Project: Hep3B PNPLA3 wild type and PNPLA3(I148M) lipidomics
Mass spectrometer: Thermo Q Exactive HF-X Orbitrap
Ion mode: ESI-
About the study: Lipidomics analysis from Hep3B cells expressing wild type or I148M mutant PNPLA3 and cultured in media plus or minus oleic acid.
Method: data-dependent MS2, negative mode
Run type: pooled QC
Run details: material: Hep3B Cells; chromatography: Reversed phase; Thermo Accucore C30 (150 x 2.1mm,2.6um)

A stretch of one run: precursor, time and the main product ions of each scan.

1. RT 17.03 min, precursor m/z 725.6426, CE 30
# m/z	abundance
116.8931	1.000
126.0783	0.844
148.1642	0.782
107.9455	0.771
118.1292	0.758
79.0492	0.745
626.0929	0.742
351.9203	0.739
314.8420	0.703
146.8947	0.661

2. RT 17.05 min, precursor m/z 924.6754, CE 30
# m/z	abundance
112.9845	1.000
302.8228	0.324
270.8588	0.224
406.6838	0.209
547.9363	0.209
703.0079	0.208
329.9546	0.188
318.8492	0.187
692.6845	0.187
523.3891	0.185

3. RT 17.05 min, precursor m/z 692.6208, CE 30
# m/z	abundance
302.8315	1.000
230.2639	0.845
156.0715	0.816
213.9923	0.786

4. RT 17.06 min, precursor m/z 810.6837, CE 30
# m/z	abundance
302.8366	1.000
89.0232	0.881
392.3901	0.335
773.3040	0.334
71.0129	0.333
101.0232	0.328
278.3153	0.312
429.1513	0.308
157.8574	0.292
99.0928	0.287

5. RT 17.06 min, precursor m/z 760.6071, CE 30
# m/z	abundance
112.9847	1.000
302.8319	0.277
68.9947	0.251
112.9885	0.213
367.6962	0.211
299.1547	0.201
133.9438	0.198
63.9068	0.198
325.8745	0.184
126.8311	0.177

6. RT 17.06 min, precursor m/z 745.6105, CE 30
# m/z	abundance
302.8268	1.000
371.3506	0.451
109.9614	0.390
211.7750	0.390
343.8234	0.388
359.2300	0.379
318.9354	0.376
84.9182	0.365
307.3194	0.363
207.1176	0.363

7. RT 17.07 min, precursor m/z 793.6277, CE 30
# m/z	abundance
210.9815	1.000
210.9947	0.516
302.8286	0.365
112.9844	0.353
210.9725	0.213
407.8399	0.159
121.9870	0.149
289.7566	0.146
442.4648	0.138
57.9594	0.136

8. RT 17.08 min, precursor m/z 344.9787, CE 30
# m/z	abundance
302.8221	1.000
280.9827	0.952
302.8427	0.707
62.0493	0.563
202.1863	0.383
284.3275	0.357
97.9630	0.322
299.3457	0.317

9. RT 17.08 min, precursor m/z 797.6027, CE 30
# m/z	abundance
302.8325	1.000
112.9845	0.966
702.2051	0.467
68.9946	0.334
62.0728	0.290
172.0378	0.243
184.8781	0.243
775.2219	0.242
239.0573	0.209
369.8658	0.208

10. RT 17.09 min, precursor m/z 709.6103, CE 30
# m/z	abundance
61.9872	1.000
302.8356	0.984
62.0425	0.803
644.5421	0.638
302.8190	0.633
415.8975	0.601
392.3686	0.596
245.0714	0.577
612.6962	0.566
279.2069	0.535

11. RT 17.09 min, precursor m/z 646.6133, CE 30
# m/z	abundance
392.3890	1.000
302.8325	0.691
296.2028	0.458
415.0424	0.454
301.3250	0.447
393.7939	0.447
169.9289	0.422
408.8910	0.396
409.0668	0.387
482.0151	0.372

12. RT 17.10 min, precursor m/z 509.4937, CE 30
# m/z	abundance
210.9007	1.000
302.8285	0.660
210.9200	0.474
59.0129	0.381
273.7033	0.375
313.0441	0.357
309.0185	0.350
278.8163	0.346
91.8741	0.343
403.0074	0.339

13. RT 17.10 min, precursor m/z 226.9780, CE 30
# m/z	abundance
112.9845	1.000
68.9946	0.175
158.9776	0.032

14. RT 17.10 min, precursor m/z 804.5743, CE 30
# m/z	abundance
302.8217	1.000
700.8903	0.858
281.2495	0.722
62.0608	0.648
537.4242	0.534
597.5714	0.444
565.9700	0.433
357.8697	0.416
407.1828	0.371
129.0742	0.367

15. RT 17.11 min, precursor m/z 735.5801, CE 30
# m/z	abundance
302.8360	1.000
323.2738	0.796
490.3521	0.737
645.5544	0.726
510.9872	0.701
62.0576	0.675
452.9590	0.658
111.0589	0.648
123.0406	0.635
60.9425	0.624

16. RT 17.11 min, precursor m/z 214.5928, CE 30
# m/z	abundance
93.1084	1.000
76.7181	0.926
68.8067	0.911
205.5147	0.906
98.6133	0.845
58.1803	0.841
55.5339	0.835
149.0068	0.831
55.6282	0.819
69.7091	0.760

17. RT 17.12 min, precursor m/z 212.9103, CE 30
# m/z	abundance
168.9885	1.000
118.9229	0.196
212.9106	0.139
112.9846	0.043
123.1429	0.038
112.8404	0.038
196.9030	0.035
210.7755	0.034

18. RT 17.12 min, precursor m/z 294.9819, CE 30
# m/z	abundance
213.0100	1.000
230.9855	0.911
158.9775	0.506
213.0301	0.427
80.0983	0.333
195.8468	0.303
277.0770	0.300
245.0893	0.278

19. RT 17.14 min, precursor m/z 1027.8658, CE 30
# m/z	abundance
302.8330	1.000
881.7636	0.351
462.2745	0.342
158.7976	0.322
111.8880	0.313
883.4440	0.312
430.7933	0.305
986.4540	0.298
72.9967	0.275

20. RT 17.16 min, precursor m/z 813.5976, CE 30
# m/z	abundance
112.9845	1.000
302.8296	0.532
68.9946	0.403
299.8616	0.229
351.2072	0.221
689.3742	0.215
172.0140	0.212
685.0747	0.201
637.6129	0.193
580.3166	0.188

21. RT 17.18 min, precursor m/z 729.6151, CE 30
# m/z	abundance
302.8304	1.000
290.7639	0.555
527.2089	0.551
636.6612	0.546
112.0133	0.510
86.0560	0.500
142.1483	0.496
188.0095	0.489
80.0447	0.480

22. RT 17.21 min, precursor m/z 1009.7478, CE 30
# m/z	abundance
281.2484	1.000
909.6752	0.273
342.0766	0.251
968.6068	0.248
297.8727	0.238
323.9106	0.237
386.0063	0.234
375.4037	0.233
302.8350	0.222
653.8886	0.220

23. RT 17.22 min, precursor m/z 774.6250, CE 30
# m/z	abundance
112.9845	1.000
302.8400	0.349
233.2563	0.332
160.8478	0.322
497.1873	0.317
397.4066	0.302
547.9448	0.301
162.9922	0.296
80.1163	0.295
516.4634	0.280

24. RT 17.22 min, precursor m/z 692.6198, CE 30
# m/z	abundance
302.8297	1.000
334.6956	0.701
395.2735	0.585
170.1336	0.580
447.8187	0.574
67.0298	0.545
509.0705	0.529
79.1126	0.529
53.0338	0.516

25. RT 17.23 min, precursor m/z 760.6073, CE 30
# m/z	abundance
302.8258	1.000
112.9844	0.579
567.8917	0.315
317.9796	0.299
758.1445	0.287
449.6874	0.284
415.8652	0.278
62.0573	0.252
369.3999	0.246
524.9016	0.216

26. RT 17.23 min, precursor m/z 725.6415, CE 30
# m/z	abundance
377.7712	1.000
114.1240	0.962
236.9711	0.933
500.3134	0.895
229.8366	0.865
100.9562	0.832
106.1214	0.814
80.0274	0.813
468.7621	0.787

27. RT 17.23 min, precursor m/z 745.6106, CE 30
# m/z	abundance
302.8227	1.000
701.5807	0.342
258.9785	0.329
449.9380	0.321
522.2395	0.311
56.0450	0.298
57.0637	0.276
61.0631	0.269

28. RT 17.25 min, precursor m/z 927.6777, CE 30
# m/z	abundance
112.9847	1.000
302.8278	0.573
825.8908	0.531
115.8541	0.483
111.9248	0.478
640.4582	0.478
393.1155	0.469
648.1117	0.439
84.0398	0.439
352.2538	0.427

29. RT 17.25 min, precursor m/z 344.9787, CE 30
# m/z	abundance
280.9835	1.000
214.6312	0.728
214.6201	0.428
107.8151	0.313
302.8377	0.309
212.2905	0.305
264.5681	0.299
96.1493	0.297
66.3817	0.291
79.2506	0.271

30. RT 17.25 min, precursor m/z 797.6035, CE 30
# m/z	abundance
112.9845	1.000
302.8406	0.535
302.8203	0.431
701.3026	0.374
68.9946	0.347
667.0114	0.302
62.0466	0.282
462.9561	0.256
546.2193	0.246
105.0862	0.227

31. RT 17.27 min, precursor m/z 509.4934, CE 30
# m/z	abundance
302.8212	1.000
302.8408	0.729
509.4949	0.694
210.9027	0.615
210.9118	0.556
322.2273	0.485
470.5344	0.477
210.8841	0.472
62.0719	0.454
138.0570	0.395

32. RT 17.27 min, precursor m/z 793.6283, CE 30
# m/z	abundance
112.9844	1.000
470.1840	0.747
367.8592	0.715
470.3644	0.708
319.0920	0.708
366.3473	0.695
317.3275	0.659
302.8259	0.643
246.8972	0.623
420.0739	0.611

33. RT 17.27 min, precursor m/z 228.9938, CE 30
# m/z	abundance
112.9845	1.000
182.9876	0.274
68.9946	0.192
151.0735	0.041

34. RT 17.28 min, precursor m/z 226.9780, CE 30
# m/z	abundance
112.9844	1.000
68.9946	0.170

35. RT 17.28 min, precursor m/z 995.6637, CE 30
# m/z	abundance
112.9844	1.000
302.8322	0.753
592.0538	0.470
717.2195	0.405
233.0602	0.389
131.1104	0.378
84.9629	0.365
401.3615	0.360

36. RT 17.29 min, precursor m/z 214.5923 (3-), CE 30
# m/z	abundance
136.3328	1.000
358.2305	0.995
192.4159	0.965
302.8282	0.950
203.7671	0.910
52.7667	0.910
369.4322	0.877
207.8033	0.858
239.9701	0.828
64.8443	0.812

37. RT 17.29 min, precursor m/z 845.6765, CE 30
# m/z	abundance
214.1713	1.000
302.8332	0.761
214.1822	0.757
224.1448	0.417
721.8907	0.402
339.8427	0.402
699.3068	0.393
319.3369	0.370
269.8031	0.352
96.9810	0.325

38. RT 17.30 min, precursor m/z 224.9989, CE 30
# m/z	abundance
224.9987	1.000
111.0053	0.675
164.8948	0.540
192.8903	0.323
163.8865	0.281
148.8995	0.270
130.9916	0.220
61.9462	0.199
64.9113	0.167

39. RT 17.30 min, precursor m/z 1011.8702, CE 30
# m/z	abundance
836.9666	1.000
871.6923	0.996
522.2719	0.917
875.4519	0.915
442.0599	0.879
302.8269	0.877
342.2987	0.855
222.2710	0.844
331.2789	0.828
766.9949	0.816

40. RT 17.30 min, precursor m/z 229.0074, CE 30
# m/z	abundance
112.9845	1.000
182.9879	0.378
68.9946	0.214
196.9155	0.064
57.9353	0.051
161.8677	0.048
207.8446	0.046

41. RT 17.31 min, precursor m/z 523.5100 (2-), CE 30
# m/z	abundance
210.8311	1.000
214.6295	0.804
214.6406	0.574
523.5115	0.530
302.8272	0.479
925.6974	0.369
451.2894	0.331
118.2727	0.306
394.2832	0.296
321.2964	0.287

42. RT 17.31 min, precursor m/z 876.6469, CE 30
# m/z	abundance
302.8394	1.000
329.2497	0.719
62.0735	0.619
702.0604	0.477
503.2021	0.441
330.9070	0.429
547.5852	0.421
251.2377	0.415
409.8136	0.412
458.0632	0.409

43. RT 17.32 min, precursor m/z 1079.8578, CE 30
# m/z	abundance
112.9844	1.000
302.8308	0.601
1013.4958	0.236
987.4197	0.220
915.2812	0.217
102.8569	0.209
220.7508	0.195
273.1318	0.183
116.1557	0.179

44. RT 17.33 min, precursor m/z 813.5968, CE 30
# m/z	abundance
112.9844	1.000
213.0211	0.745
213.0326	0.350
68.9946	0.230
302.8274	0.222
167.0119	0.183
619.3785	0.182
66.0507	0.180
673.8359	0.179
730.6031	0.163

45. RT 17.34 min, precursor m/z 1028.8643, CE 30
# m/z	abundance
214.8565	1.000
604.6453	0.386
302.8306	0.349
337.3577	0.299
93.9358	0.298
578.1312	0.294
186.0720	0.272
90.0135	0.263
157.0327	0.263
86.0191	0.255

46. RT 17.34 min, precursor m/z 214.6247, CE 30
# m/z	abundance
70.8307	1.000
76.8295	0.892
116.5415	0.850
86.6643	0.831
161.2434	0.780
105.7942	0.773
53.2321	0.763
173.7288	0.749
67.1448	0.747
92.1608	0.743

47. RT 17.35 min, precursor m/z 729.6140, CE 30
# m/z	abundance
302.8315	1.000
401.2055	0.546
402.4954	0.534
431.2500	0.499
185.0600	0.479
218.0472	0.476
74.9277	0.469
559.8763	0.454
175.8661	0.446
215.2563	0.418

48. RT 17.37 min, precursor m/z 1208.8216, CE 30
# m/z	abundance
302.8350	1.000
161.0449	0.838
101.0231	0.804
143.0338	0.732
610.1881	0.583
275.7292	0.580
185.8495	0.562
1189.1334	0.556
573.7111	0.535
143.0260	0.516

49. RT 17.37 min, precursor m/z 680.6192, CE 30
# m/z	abundance
302.8249	1.000
530.5662	0.737
216.1047	0.631
316.8572	0.629
390.8494	0.626
257.8632	0.611
302.8552	0.604

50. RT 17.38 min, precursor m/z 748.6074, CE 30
# m/z	abundance
302.8337	1.000
112.9843	0.798
382.1270	0.393
478.6690	0.380
68.9946	0.375
137.0008	0.343
359.8198	0.331
442.5197	0.330
446.0580	0.325
315.3702	0.308

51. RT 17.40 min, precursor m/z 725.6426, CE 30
# m/z	abundance
302.8254	1.000
704.3987	0.312
563.7542	0.246
552.1655	0.227
589.1761	0.221
711.9042	0.220
243.7982	0.216
142.9305	0.215
624.0958	0.214
302.8853	0.213

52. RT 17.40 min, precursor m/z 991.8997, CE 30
# m/z	abundance
302.8332	1.000
359.8627	0.405
689.8895	0.386
302.7982	0.368
634.4687	0.350
803.0048	0.346
757.1038	0.322
191.2082	0.318
474.1975	0.315
91.0638	0.289

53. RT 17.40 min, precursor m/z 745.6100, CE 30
# m/z	abundance
302.8294	1.000
62.0462	0.372
141.9083	0.268
499.9302	0.264
62.0916	0.254
473.1855	0.251
342.0574	0.242
184.0530	0.242
308.2017	0.241

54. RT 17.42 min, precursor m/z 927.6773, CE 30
# m/z	abundance
112.9845	1.000
302.8221	0.348
702.1496	0.271
835.1364	0.261
302.9847	0.237
149.8480	0.236
168.1474	0.219
140.8426	0.212
87.0300	0.204

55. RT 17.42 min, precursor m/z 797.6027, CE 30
# m/z	abundance
112.9845	1.000
68.9946	0.883
377.7091	0.546
323.0972	0.464
501.5851	0.450
718.1252	0.450
302.8384	0.438
59.9423	0.426
238.1863	0.414
201.1790	0.399

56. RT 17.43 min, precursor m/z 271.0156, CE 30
# m/z	abundance
112.9844	1.000
239.0806	0.124
152.8660	0.116
157.0832	0.115
112.0214	0.111
232.9008	0.111
66.0957	0.108

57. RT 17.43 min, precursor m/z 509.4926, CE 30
# m/z	abundance
302.8252	1.000
302.8442	0.546
210.9098	0.504
210.8866	0.418
322.1499	0.372
509.4918	0.359
62.0777	0.333
494.5472	0.306
307.9270	0.299
205.9978	0.296

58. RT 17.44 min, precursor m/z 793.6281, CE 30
# m/z	abundance
302.8214	1.000
701.7457	0.786
112.9845	0.750
302.8413	0.732
62.0608	0.544
700.5005	0.493
407.6602	0.467
443.5168	0.467
316.3828	0.466
545.4478	0.464

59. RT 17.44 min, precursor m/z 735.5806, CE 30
# m/z	abundance
302.8272	1.000
62.0391	0.294
429.0693	0.274
103.0113	0.242
181.9245	0.239
230.8478	0.229
246.7934	0.227
231.9929	0.225
66.0548	0.206

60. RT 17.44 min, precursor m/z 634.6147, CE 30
# m/z	abundance
564.0604	1.000
263.8633	0.955
517.3408	0.951
526.2215	0.914
302.8379	0.909
465.0419	0.894
128.9114	0.889
236.1902	0.838
57.9273	0.836
233.2863	0.832
